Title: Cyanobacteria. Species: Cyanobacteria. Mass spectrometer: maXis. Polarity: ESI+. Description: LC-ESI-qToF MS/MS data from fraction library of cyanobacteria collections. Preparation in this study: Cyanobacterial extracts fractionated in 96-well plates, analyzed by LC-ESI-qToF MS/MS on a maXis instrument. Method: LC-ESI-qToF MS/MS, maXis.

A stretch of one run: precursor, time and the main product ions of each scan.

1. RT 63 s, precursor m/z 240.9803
above 30% of base peak:
162.973,180.985
5-30%:
163.978,213.926,172.953,134.067,144.002,164.967,177.958,211.216,134.976,223.947,193.906,178.968

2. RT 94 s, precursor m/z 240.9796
above 30% of base peak:
162.974,180.986
5-30%:
163.972,223.102,214.995,134.979,206.924,217.967,239.123,156.062,164.975,184.943,209.134,199.001,168.924,203.998,148.922,221.054,95.087,189.983,213.929
below 5%:
201.962

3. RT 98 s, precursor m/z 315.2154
above 30% of base peak:
313.205,240.984,162.969,158.964
5-30%:
233.018,299.262,254.948,181.003,224.215,313.139,182.995,200.929,282.195,221.122,236.941,160.057,179.964,294.964,150.951,176.008,236.142,268.220

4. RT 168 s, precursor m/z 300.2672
above 30% of base peak:
140.141,211.067,162.976,241.988,240.985,252.124,257.051,241.107,240.244,197.047,184.063,293.170,180.977,222.005,101.947,221.113,257.239,223.100,253.060,146.974,221.232,185.120

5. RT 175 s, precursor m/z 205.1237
above 30% of base peak:
178.120
5-30%:
162.975,179.125,139.119,147.100,176.064,164.039,135.114,175.057,178.050,119.087,140.989,174.126,124.116,155.055,146.004,197.135,91.053,166.991,183.028,116.002,128.037

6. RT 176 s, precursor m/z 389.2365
above 30% of base peak:
205.130
5-30%:
178.118,206.133,149.027,136.973,214.995,305.185,168.065,144.077,304.146,324.162,327.920,300.169,309.969
below 5%:
179.124,134.980,191.146,252.152,265.102,308.974,339.170,371.180

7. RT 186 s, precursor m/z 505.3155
above 30% of base peak:
399.653,158.075,503.189,495.817,287.081,327.121,201.164,115.964,488.186,281.048,469.215,469.331,191.088,140.050,237.153,439.299,502.436,161.094,217.097,419.276,211.062,431.204

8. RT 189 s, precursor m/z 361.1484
above 30% of base peak:
359.150,221.116,359.185,193.129,281.121,251.137,295.106,231.140,256.092,105.075,128.026,175.073,287.156,301.102,90.865,231.101,255.100,228.922,277.145,285.135,167.107,327.186

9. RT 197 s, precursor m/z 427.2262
above 30% of base peak:
247.130
5-30%:
203.103,425.219,248.132,288.155,174.137,143.088,183.104,128.865,184.085,212.040,309.162,241.102,251.058,149.098,409.231,277.139,151.119,206.088,136.843,157.101,163.045

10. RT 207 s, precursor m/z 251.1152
above 30% of base peak:
249.148
5-30%:
207.138,231.135,157.993,210.034,164.017,212.075,197.056,149.098,155.087,140.144,177.073,214.137,233.089,182.076,125.058,133.068,145.108,133.004,176.080,179.148,170.039

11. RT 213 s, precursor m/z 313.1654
above 30% of base peak:
311.156,231.136,160.935,193.091,189.130,179.104,290.998,168.793,283.090,233.117,237.184,158.959,161.094,165.127,237.224,247.076,270.043,123.118,224.917,217.161,259.113,221.081

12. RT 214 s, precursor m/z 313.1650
above 30% of base peak:
163.108,311.158,198.228,227.104,311.217,235.166,235.071,311.078,191.036,244.005,283.036,229.100,273.089,199.067,311.288,123.046,222.881,235.105,269.164,213.134,223.110,226.125
